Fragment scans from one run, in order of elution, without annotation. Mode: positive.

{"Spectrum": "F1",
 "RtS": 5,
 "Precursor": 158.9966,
 "mz": [98.9699,54.9844,71.9493,56.9629,116.9786,99.9737],
 "I": [100,12,11,6,4,2]}

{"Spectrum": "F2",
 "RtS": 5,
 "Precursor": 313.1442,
 "mz": [149.0225,91.0551,313.1465,205.0852,271.9350,234.8836,295.2122,59.0634,296.2684,295.1797,252.9160,65.0418,204.0655,277.2192,239.0790],
 "I": [100,84,37,22,8,5,5,3,3,3,3,3,2,2,2]}

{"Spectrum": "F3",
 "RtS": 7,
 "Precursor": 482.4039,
 "mz": [482.4071,283.1755,465.3738,89.0605,133.0850,177.1121,283.0493,195.1262,282.0538,421.9685,265.1632,299.0887,165.1048,281.0556],
 "I": [100,64,19,13,12,11,6,3,2,2,2,1,1,1]}

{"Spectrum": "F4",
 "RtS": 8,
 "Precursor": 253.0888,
 "mz": [195.0242,116.9605,59.0587,134.9707,88.9305,114.9453],
 "I": [100,62,41,6,3,2]}

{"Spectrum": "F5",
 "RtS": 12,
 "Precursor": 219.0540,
 "mz": [98.9697,158.9863,159.0225,54.9846,116.9790,71.9490,177.0321,176.9977,203.1311],
 "I": [100,25,18,5,4,4,3,3,3]}

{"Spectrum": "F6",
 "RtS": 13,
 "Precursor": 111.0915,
 "mz": [96.0635,81.0412,95.0546,83.0558,56.0493,70.0612,54.0322,94.0641,68.0486,82.0501],
 "I": [100,34,27,17,15,7,7,4,3,2]}

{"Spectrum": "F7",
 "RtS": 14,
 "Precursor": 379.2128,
 "mz": [214.9534,149.0223,256.9650,258.9631,318.9749,232.9637,276.9721,154.9340,257.0031,319.0042,275.0071,261.1530,196.9417,198.9641,296.9527,172.9417,275.0227,280.0977,276.9498,258.9379,256.9021,113.1323],
 "I": [100,55,31,23,19,18,18,15,12,10,10,9,9,7,7,7,6,6,5,4,4,3]}

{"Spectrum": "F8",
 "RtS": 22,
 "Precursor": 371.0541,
 "mz": [195.0244,116.9597,268.2480,59.0586,317.0336,250.9843,232.9668,292.9809,268.9318,328.9948,129.0449,268.2690,310.9716,310.9853,251.0034],
 "I": [100,45,45,14,9,8,8,7,7,7,6,6,5,5,3]}

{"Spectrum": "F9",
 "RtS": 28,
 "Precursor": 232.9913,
 "mz": [232.9921,150.9766,69.0457,150.9816,151.1241,55.0587],
 "I": [100,3,3,3,3,1]}

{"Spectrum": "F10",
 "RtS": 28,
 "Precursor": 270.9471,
 "mz": [270.9456,202.9746,112.8953,188.9542,172.9052,108.0447,212.0621,210.9865,211.0726,211.0890,114.8946],
 "I": [100,7,5,5,5,4,4,4,4,4,3]}

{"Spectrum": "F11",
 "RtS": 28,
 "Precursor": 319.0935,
 "mz": [319.0950,138.9373,136.9412,220.9453,274.9096,218.9471,236.9153,94.9299,160.9057,236.9467,176.9353,119.0802],
 "I": [100,19,10,8,7,6,5,3,2,2,1,1]}

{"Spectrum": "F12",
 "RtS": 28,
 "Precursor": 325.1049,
 "mz": [325.1071,160.9030,243.0227,212.1207,264.9689,144.9230,279.0898,157.1054,307.2427,136.9402,125.1032],
 "I": [100,19,11,5,3,2,2,2,1,1,1]}

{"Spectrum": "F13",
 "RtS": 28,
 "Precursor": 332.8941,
 "mz": [136.9391,234.9181,272.9522,315.1950,272.9396,240.0996,176.8742,254.8515],
 "I": [100,63,10,7,6,6,3,2]}

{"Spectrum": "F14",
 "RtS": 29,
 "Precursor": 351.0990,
 "mz": [351.0984,252.9182,269.0028,238.0886,104.9903,186.9983,133.1060],
 "I": [100,16,8,7,5,5,1]}

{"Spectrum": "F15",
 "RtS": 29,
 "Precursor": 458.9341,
 "mz": [376.9369,294.9320,360.9505,301.0782,458.9297,136.9364,274.9048,338.9571,160.9021,278.9519],
 "I": [100,55,36,27,23,22,13,10,9,3]}

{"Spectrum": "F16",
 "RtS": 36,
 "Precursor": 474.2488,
 "mz": [88.0766,59.0622,387.1814,105.0715,60.0656,456.2089,70.0659,421.3279,415.2132,385.3082,267.1261,121.0661,439.3444,267.1106],
 "I": [100,50,34,7,6,4,4,4,4,3,3,3,2,2]}

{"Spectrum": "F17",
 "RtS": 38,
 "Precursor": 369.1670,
 "mz": [105.0703,327.0717,279.0071,218.8935,119.0511,138.1385,220.9656,59.0647,173.1002,351.2812,309.1371,128.9525,237.1206,215.0258,279.0172,161.1288,150.0226,351.2587,308.9126,306.2393,57.0320,185.1037],
 "I": [100,79,35,27,24,22,18,17,9,9,8,8,7,7,7,6,6,4,4,4,3,3]}

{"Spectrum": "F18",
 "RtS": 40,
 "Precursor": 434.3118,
 "mz": [417.2188,434.3146,119.0864,120.0896,135.0809,136.0841,283.1452,121.0931,59.0629,282.1443,137.0866,107.0867,281.1396,416.2190],
 "I": [100,40,39,25,17,11,6,6,6,5,4,3,3,3]}

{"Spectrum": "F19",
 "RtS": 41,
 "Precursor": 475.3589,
 "mz": [59.0634,475.3648,376.2605,60.0645,416.2114,415.2008,307.1090,419.2407,100.1131,302.1739,251.0570,363.1682],
 "I": [100,64,46,16,6,4,4,4,3,3,3,3]}

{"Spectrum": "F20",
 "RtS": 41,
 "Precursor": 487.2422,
 "mz": [487.2379,73.0777,59.0607,100.1129],
 "I": [100,35,14,2]}

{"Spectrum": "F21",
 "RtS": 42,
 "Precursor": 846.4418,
 "mz": [415.2121,432.2388,846.4411,119.0860,281.1390,135.0809],
 "I": [100,45,18,11,6,3]}

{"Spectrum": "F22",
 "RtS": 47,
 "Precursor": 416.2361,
 "mz": [119.0849,120.0882,135.0795,136.0830,282.1418,91.0541,107.0849],
 "I": [100,62,10,6,3,3,3]}

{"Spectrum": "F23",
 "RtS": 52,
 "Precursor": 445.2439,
 "mz": [445.2442,59.0624,340.9620,341.0259,280.9650,385.3235,374.3133,251.1643,428.3932,400.2159,195.0359,217.0214,365.3453,119.0819,428.3099,399.3284,387.2514,383.0662,166.0906,357.9597,296.9974,254.9360],
 "I": [100,24,3,3,2,2,2,1,1,1,1,1,1,1,1,1,1,1,1,1,1,1]}

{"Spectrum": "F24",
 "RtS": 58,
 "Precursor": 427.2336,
 "mz": [427.2346,59.0628,324.3253,410.3269,391.3203,344.9875,409.3315,133.0803,283.1851,262.9808,410.2207,391.3501,410.2983,374.3097,367.0165,409.3073,409.1280,381.3199,159.0850,307.0091,373.3085,195.0245],
 "I": [100,37,15,11,11,10,9,6,5,5,5,5,4,4,4,4,4,3,3,3,3,3]}

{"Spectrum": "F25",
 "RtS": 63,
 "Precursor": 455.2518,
 "mz": [455.2551,59.0629,335.0474,332.8683,149.0224,334.9776,376.8740,420.2435,150.0257,420.3607,334.9286,232.9848,256.9683,316.8912,353.0650,195.0367,394.9684,293.0064,438.2283,438.3022,437.1978,261.1079],
 "I": [100,28,6,6,6,5,4,4,4,3,3,3,3,3,3,3,3,2,2,2,2,2]}

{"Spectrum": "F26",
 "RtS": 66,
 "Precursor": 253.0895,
 "mz": [195.0356,116.9675,59.0626,253.0883,114.9532,134.9775,88.9366],
 "I": [100,60,25,9,4,4,3]}

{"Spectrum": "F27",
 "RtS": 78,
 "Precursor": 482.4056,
 "mz": [482.4021,283.1754,184.0728,465.3730,133.0847,177.1129,195.1273,89.0623,480.8419,223.0660,465.3990,464.3024,447.3327,166.0628,59.0631],
 "I": [100,79,74,39,19,8,7,6,6,3,3,3,3,3,2]}

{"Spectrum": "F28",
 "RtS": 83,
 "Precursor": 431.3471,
 "mz": [431.3433,59.0627,237.0812,195.0342,116.9679,413.3080,311.0430,134.9801],
 "I": [100,74,31,21,4,2,2,2]}

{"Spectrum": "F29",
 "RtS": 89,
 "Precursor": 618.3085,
 "mz": [618.3078,558.2855,502.2577,319.1949,499.2104,104.1076,455.1876,443.1819,439.1909,573.4067,473.1936,455.3304,282.0420,558.2429,558.0552,479.1992],
 "I": [100,19,8,5,4,4,4,3,2,1,1,1,1,1,1,1]}

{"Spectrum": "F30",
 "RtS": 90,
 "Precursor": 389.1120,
 "mz": [195.0364,116.9682,371.0545,134.9790,207.0323,223.0649,281.0519,297.0804],
 "I": [100,24,23,5,4,4,4,2]}

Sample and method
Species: Homo sapiens
Clinical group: healthy control
Material: fasted plasma
Method: positive mode QTOF
Project: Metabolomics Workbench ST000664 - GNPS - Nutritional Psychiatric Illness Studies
